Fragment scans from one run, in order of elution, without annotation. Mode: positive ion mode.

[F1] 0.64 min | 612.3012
286.140 999, 456.210 570, 171.077 147, 268.130 106,
189.087 100, 457.213 89, 287.144 88, 343.162 51,
156.077 47, 381.178 31, 183.077 31, 136.062 27,
155.082 25, 127.087 24, 129.103 22

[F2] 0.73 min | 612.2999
286.140 999, 456.210 637, 171.077 156, 268.130 110,
189.087 100, 457.213 95, 287.144 82, 343.162 41,
381.178 33, 156.077 30, 110.071 21

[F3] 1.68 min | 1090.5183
1090.518 999, 805.385 352, 936.441 211, 748.365 192,
286.140 160, 787.372 155, 568.273 144, 511.252 133,
730.352 122, 766.372 110, 388.184 86, 806.391 76,
580.272 70, 343.162 63, 299.135 59, 633.298 48,
749.369 46, 268.130 46, 138.056 41, 980.176 39,
937.443 38, 189.087 38

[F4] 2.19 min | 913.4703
743.359 999, 744.362 260, 638.316 137, 800.380 130,
610.320 106, 630.309 105, 808.420 102, 913.461 82,
460.241 72, 677.325 63, 384.226 62, 412.220 60,
631.312 56, 171.077 55, 517.262 54, 525.266 52,
300.120 49, 497.274 48, 620.304 43, 809.423 41,
695.335 40, 468.210 37

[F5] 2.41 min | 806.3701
602.279 999, 357.141 605, 513.232 401, 242.114 391,
485.237 304, 414.163 261, 584.269 220, 171.077 211,
418.209 183, 467.226 176, 188.103 175, 495.221 174,
603.282 158, 272.125 147, 459.221 107, 446.204 96,
361.172 77, 343.162 68, 689.328 61, 514.234 58,
244.129 57, 432.211 57

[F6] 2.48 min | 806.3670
357.141 999, 602.279 907, 242.114 424, 217.082 376,
185.165 345, 513.231 336, 485.236 328, 213.160 252,
171.077 241, 359.194 205, 375.151 188, 444.174 185,
414.163 183, 495.222 182, 329.147 174, 429.235 173,
256.093 169, 456.210 165, 188.104 161, 467.226 156,
557.259 155, 328.188 153

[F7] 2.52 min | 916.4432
380.267 999, 711.416 756, 842.438 717, 880.417 625,
824.428 249, 843.442 208, 712.420 181, 862.411 177,
381.271 162, 854.436 134, 693.406 130, 898.425 124,
742.375 108, 806.418 105, 881.419 102, 836.424 97,
554.330 90, 818.417 87, 768.435 83, 463.179 76,
863.407 74, 723.415 74

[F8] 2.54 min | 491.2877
279.135 999, 227.103 379, 224.078 184, 199.108 133,
185.165 99, 326.172 91, 280.138 91, 213.124 78,
197.129 61, 245.114 55, 265.155 50, 166.087 46,
169.134 42, 246.117 39, 129.102 39, 183.150 36,
120.081 36, 211.145 33, 201.124 29, 229.155 28,
228.107 28, 178.073 27

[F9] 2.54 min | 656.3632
302.172 999, 656.363 351, 242.114 322, 327.203 305,
355.198 240, 543.279 231, 171.077 218, 284.161 105,
303.175 86, 227.140 61, 373.209 53, 143.082 48,
199.144 41, 544.280 40, 356.202 31, 328.207 30,
189.124 29, 487.253 29, 355.166 28, 243.118 26,
129.102 24, 525.268 24

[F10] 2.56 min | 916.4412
380.267 999, 711.417 675, 842.438 588, 880.417 528,
843.445 190, 824.427 188, 712.418 179, 881.423 176,
862.405 141, 693.404 136, 806.416 130, 381.269 118,
723.412 108, 742.375 102, 449.288 99, 392.218 86,
171.077 86, 898.428 81, 211.145 79, 736.442 76,
617.331 74, 749.393 73

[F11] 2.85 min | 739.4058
399.225 999, 569.294 776, 171.077 161, 400.228 133,
302.171 126, 570.297 121, 268.130 83, 456.247 70,
410.241 53, 551.284 39, 438.199 38, 381.178 35,
155.082 23, 183.077 22, 438.236 21, 120.081 21,
325.152 21

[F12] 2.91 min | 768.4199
245.114 999, 413.204 233, 243.135 207, 169.098 70,
246.117 66, 411.225 65, 282.182 47, 211.144 38,
215.139 38, 356.218 33, 129.102 33, 183.150 31,
526.287 31, 414.206 30, 316.151 29, 141.103 29,
171.077 23, 340.188 22, 382.235 22

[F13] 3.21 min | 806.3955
455.214 999, 183.150 653, 211.144 406, 526.288 343,
340.187 327, 554.283 241, 245.077 165, 120.081 140,
456.218 125, 409.209 119, 344.146 115, 701.355 74,
437.203 63, 673.359 62, 555.287 56, 326.135 48,
298.141 48, 527.293 44, 129.102 43, 253.119 43,
508.277 43, 243.134 41

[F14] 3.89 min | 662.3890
277.166 999, 234.124 435, 390.251 323, 249.171 294,
278.170 95, 229.155 87, 342.240 55, 362.256 54,
391.254 52, 235.128 33, 250.175 24

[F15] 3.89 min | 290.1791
290.179 999, 208.206 739, 209.210 61, 169.086 23

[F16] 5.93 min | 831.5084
496.303 999, 284.223 968, 595.371 633, 256.227 519,
213.087 262, 413.265 244, 312.156 193, 201.124 180,
497.306 161, 596.375 137, 514.312 122, 330.167 94,
266.212 82, 195.077 81, 314.207 76, 185.092 71,
466.328 68, 231.098 65, 173.129 62, 294.145 62,
470.287 61, 285.226 60

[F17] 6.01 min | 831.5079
284.223 999, 496.303 921, 595.371 599, 256.228 500,
213.087 319, 413.265 260, 312.156 189, 201.124 179,
497.306 160, 266.212 128, 596.374 126, 514.313 121,
219.134 116, 231.098 92, 466.327 88, 185.092 82,
285.225 80, 203.103 79, 470.287 75, 195.077 74,
330.168 56, 478.293 51

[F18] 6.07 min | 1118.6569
595.371 999, 496.303 651, 284.223 499, 413.265 199,
256.227 170, 506.283 160, 596.374 151, 312.156 149,
213.087 143, 514.313 143, 613.383 136, 201.124 119,
708.456 115, 726.466 100, 605.353 98, 296.197 97,
497.306 92, 401.240 90, 383.230 81, 173.129 68,
266.213 64, 330.167 58

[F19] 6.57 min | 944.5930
496.303 999, 284.223 983, 595.371 906, 256.228 468,
413.265 307, 201.124 261, 213.088 256, 312.156 225,
596.375 184, 514.313 159, 497.306 155, 219.134 135,
314.208 106, 266.212 101, 330.167 95, 285.227 85,
332.218 84, 613.382 82, 195.077 79, 470.286 77,
466.329 73, 173.129 72

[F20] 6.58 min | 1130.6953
595.372 999, 496.303 747, 284.223 547, 256.228 203,
413.265 202, 201.124 187, 596.375 173, 514.314 172,
518.319 140, 613.382 133, 213.087 123, 312.156 109,
497.306 107, 726.466 89, 708.455 84, 466.328 83,
617.388 75, 296.197 75, 205.119 71, 330.167 70,
300.192 68, 294.146 65

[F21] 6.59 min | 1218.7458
595.371 999, 496.303 608, 284.223 447, 413.265 176,
596.375 168, 256.228 158, 514.313 154, 613.382 141,
201.124 138, 606.372 128, 275.161 118, 213.087 109,
708.456 106, 726.466 102, 293.171 92, 312.156 90,
497.306 80, 493.288 79, 383.230 78, 705.441 70,
401.241 64, 475.277 61

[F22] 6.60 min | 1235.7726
595.371 999, 496.303 504, 284.223 251, 596.375 184,
606.372 169, 726.466 168, 613.383 153, 413.264 151,
514.312 127, 201.124 114, 256.228 100, 708.456 97,
275.161 91, 705.440 87, 461.262 72, 312.156 65,
213.087 63, 401.241 63, 777.473 61, 443.252 60,
475.278 56, 795.485 55

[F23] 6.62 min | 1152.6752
1152.676 999, 1053.607 112, 740.419 63, 1134.667 41,
1054.608 25, 1035.601 20, 1108.650 19, 1135.668 15,
1122.671 11, 1024.556 10, 576.517 9, 494.758 9,
542.887 7, 338.044 7, 354.071 7, 638.200 7,
422.777 7, 143.069 6

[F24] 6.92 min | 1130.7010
284.223 999, 581.356 855, 482.287 699, 256.228 496,
413.266 323, 351.203 245, 452.313 234, 219.134 228,
201.124 224, 298.140 224, 282.182 209, 532.336 206,
369.215 194, 582.359 184, 483.291 184, 401.240 174,
500.298 172, 265.155 169, 285.226 152, 464.287 143,
266.212 114, 288.156 113

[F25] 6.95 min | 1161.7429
595.372 999, 496.303 516, 284.223 304, 532.335 184,
613.383 180, 596.375 159, 413.265 158, 726.467 136,
708.456 131, 256.228 127, 514.315 121, 201.124 119,
631.404 110, 312.156 98, 213.088 94, 401.241 78,
383.230 75, 318.174 71, 219.135 69, 461.262 67,
296.198 61, 466.329 53

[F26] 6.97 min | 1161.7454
595.371 999, 496.303 476, 284.223 291, 532.335 156,
613.383 153, 413.265 142, 596.375 139, 726.466 132,
514.313 131, 708.458 127, 201.124 115, 631.404 106,
256.228 102, 312.156 101, 401.241 82, 213.087 77,
383.231 71, 219.135 67, 461.261 62, 296.197 61,
795.486 57, 497.308 52

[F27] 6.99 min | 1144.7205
595.372 999, 496.303 906, 284.223 728, 256.228 302,
596.375 300, 213.087 232, 497.306 231, 413.265 162,
201.124 158, 532.335 152, 708.456 132, 312.156 128,
514.314 116, 383.230 107, 219.135 106, 296.198 105,
285.226 104, 401.240 89, 266.212 88, 613.383 86,
466.329 86, 726.467 71

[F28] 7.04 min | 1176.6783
595.371 999, 496.303 726, 284.223 441, 256.228 186,
596.375 184, 613.327 167, 413.265 164, 213.087 161,
514.315 158, 233.150 124, 613.382 114, 312.156 112,
514.260 96, 201.124 87, 497.306 80, 383.229 75,
609.385 70, 173.129 66, 564.307 65, 726.466 64,
266.212 61, 330.167 57

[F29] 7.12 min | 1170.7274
621.387 999, 522.319 764, 310.238 738, 282.244 242,
201.124 207, 622.389 195, 439.280 191, 213.087 178,
540.331 147, 532.335 134, 639.396 128, 523.321 113,
312.156 108, 219.134 100, 401.240 95, 734.470 92,
383.230 89, 752.482 83, 296.198 82, 631.404 82,
292.228 79, 492.344 78

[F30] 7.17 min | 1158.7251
595.371 999, 496.303 674, 284.223 491, 413.265 195,
256.228 189, 514.313 153, 596.374 143, 201.124 138,
613.382 137, 213.087 126, 312.156 115, 708.456 104,
233.150 102, 726.466 99, 546.351 80, 497.306 75,
383.230 72, 466.329 69, 266.212 67, 401.240 66,
296.197 64, 330.167 62

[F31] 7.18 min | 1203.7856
595.372 999, 496.303 470, 284.223 278, 596.375 168,
726.466 149, 613.382 149, 413.265 147, 514.314 145,
256.228 131, 708.457 123, 546.351 106, 201.124 87,
233.150 74, 213.088 73, 312.156 73, 383.230 71,
461.261 68, 645.420 64, 795.490 59, 497.306 56,
401.240 56, 443.252 50

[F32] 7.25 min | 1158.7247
595.371 999, 496.303 663, 284.223 469, 413.265 184,
256.228 183, 596.375 171, 514.313 142, 613.382 142,
201.124 133, 213.087 130, 312.156 125, 233.150 105,
708.456 102, 726.466 97, 497.306 88, 546.351 80,
383.230 78, 401.240 66, 330.167 63, 466.329 63,
296.197 59, 266.212 59

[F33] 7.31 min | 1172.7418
609.387 999, 496.303 631, 284.223 460, 413.265 211,
610.392 211, 256.228 195, 627.399 177, 213.088 168,
514.313 154, 623.404 150, 201.124 142, 722.470 127,
497.306 112, 524.333 109, 740.478 102, 298.239 98,
401.241 90, 546.350 87, 510.318 86, 233.150 79,
712.488 79, 296.198 75

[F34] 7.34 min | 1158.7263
595.371 999, 496.303 642, 284.223 466, 596.374 215,
413.266 212, 256.228 177, 201.124 166, 213.087 157,
613.382 139, 514.313 117, 312.156 116, 233.150 114,
401.240 101, 546.351 92, 497.306 91, 726.465 84,
383.229 74, 708.457 73, 173.129 62, 466.328 58,
296.197 55, 795.484 51

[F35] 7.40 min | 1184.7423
621.387 999, 522.318 637, 310.238 540, 282.243 247,
439.281 222, 622.389 155, 213.088 131, 201.124 130,
752.482 129, 523.322 129, 540.328 126, 639.400 116,
312.156 110, 233.150 93, 383.229 82, 401.240 75,
645.419 68, 231.098 60, 504.307 57, 292.228 54,
734.472 49, 311.241 49

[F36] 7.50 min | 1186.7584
623.403 999, 524.334 717, 312.254 561, 284.259 250,
441.297 237, 624.407 172, 641.414 153, 201.124 150,
213.087 142, 312.156 138, 542.345 134, 233.150 130,
736.487 120, 546.351 103, 401.240 83, 296.198 81,
525.337 80, 754.500 79, 494.359 74, 383.229 72,
294.244 69, 605.392 64

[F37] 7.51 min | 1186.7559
623.403 999, 524.334 640, 312.254 519, 624.408 227,
441.297 219, 284.259 193, 213.088 169, 542.344 137,
312.156 135, 201.124 132, 641.415 129, 233.150 121,
736.485 106, 383.231 98, 754.499 91, 401.240 82,
546.350 74, 525.336 70, 313.257 66, 494.359 65,
461.262 64, 296.197 63

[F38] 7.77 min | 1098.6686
256.191 999, 468.272 737, 567.340 692, 228.196 636,
213.087 384, 296.197 350, 696.431 347, 312.156 301,
219.134 300, 201.124 284, 266.150 279, 383.229 270,
539.345 263, 631.405 240, 532.335 238, 401.240 225,
714.442 175, 494.261 169, 680.423 158, 195.077 156,
678.421 155, 294.145 151

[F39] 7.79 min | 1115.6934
567.340 999, 468.271 780, 256.191 779, 228.196 545,
696.431 528, 714.441 466, 631.405 431, 532.335 424,
843.480 324, 213.087 304, 383.230 269, 312.156 260,
539.347 247, 201.124 245, 296.198 241, 680.425 219,
678.417 213, 219.134 203, 496.313 203, 173.129 183,
514.324 181, 401.240 156

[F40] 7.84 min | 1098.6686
256.191 999, 468.271 892, 567.341 746, 228.196 700,
201.124 429, 696.431 408, 213.087 396, 312.156 366,
539.346 350, 296.198 336, 219.135 328, 383.230 287,
401.241 270, 532.335 250, 266.151 225, 284.161 223,
294.145 222, 678.421 218, 173.129 192, 631.404 178,
496.312 175, 195.077 171

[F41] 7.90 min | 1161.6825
595.372 999, 284.223 976, 496.302 834, 256.228 767,
714.386 556, 732.398 554, 550.292 485, 649.362 383,
213.087 312, 312.156 287, 567.376 269, 596.374 263,
219.135 257, 419.196 255, 696.376 237, 294.145 220,
201.124 209, 314.154 204, 861.437 204, 266.150 180,
532.279 170, 219.080 168

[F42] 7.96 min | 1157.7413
595.372 999, 496.303 800, 284.223 787, 682.415 652,
700.426 639, 256.228 449, 617.388 436, 518.319 364,
829.467 297, 708.455 277, 213.088 273, 312.156 264,
296.197 257, 567.376 222, 500.309 208, 425.240 198,
664.402 195, 201.124 190, 811.456 187, 205.119 184,
405.235 159, 318.203 155

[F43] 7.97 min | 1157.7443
595.371 999, 496.303 846, 284.223 682, 700.425 626,
682.415 610, 518.321 450, 617.389 445, 256.228 432,
312.156 274, 213.088 260, 296.198 256, 201.123 212,
664.405 212, 266.151 191, 708.456 180, 383.230 170,
829.467 166, 519.323 152, 567.376 148, 596.374 146,
811.455 144, 500.309 143

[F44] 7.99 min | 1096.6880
284.223 999, 496.303 720, 256.228 599, 595.372 587,
666.420 353, 684.430 316, 502.325 316, 601.393 309,
213.088 287, 312.156 279, 296.198 278, 567.378 257,
266.150 256, 201.124 216, 302.209 158, 294.146 157,
195.077 156, 371.230 141, 173.129 128, 553.336 126,
284.162 120, 389.240 117

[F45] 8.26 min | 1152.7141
310.238 999, 282.243 724, 522.318 673, 621.387 604,
696.431 363, 312.156 338, 201.124 272, 213.087 270,
296.197 258, 593.392 252, 383.230 249, 219.134 244,
631.404 237, 532.335 234, 266.151 226, 714.441 187,
401.240 177, 173.129 155, 496.315 147, 294.145 136,
419.251 132, 678.420 126

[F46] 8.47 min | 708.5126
551.329 999, 607.392 721, 495.267 689, 552.332 257,
608.396 207, 663.454 138, 496.271 130, 664.458 58,
439.203 45, 123.081 39, 607.442 32, 109.101 26,
115.075 25, 101.060 21

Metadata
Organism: Methylibium sp. CF468
Instrument: Q Exactive
Study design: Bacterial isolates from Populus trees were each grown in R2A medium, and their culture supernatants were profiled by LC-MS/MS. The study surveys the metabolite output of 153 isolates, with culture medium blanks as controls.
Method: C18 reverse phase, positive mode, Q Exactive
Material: culture supernatant
Extract: methanol-water (1:1)
Strain: Methylibium sp. CF468
Medium: R2A
Project: Populus trees 153 microbial isolates
Tags: Populus tree, Plant-microbiome
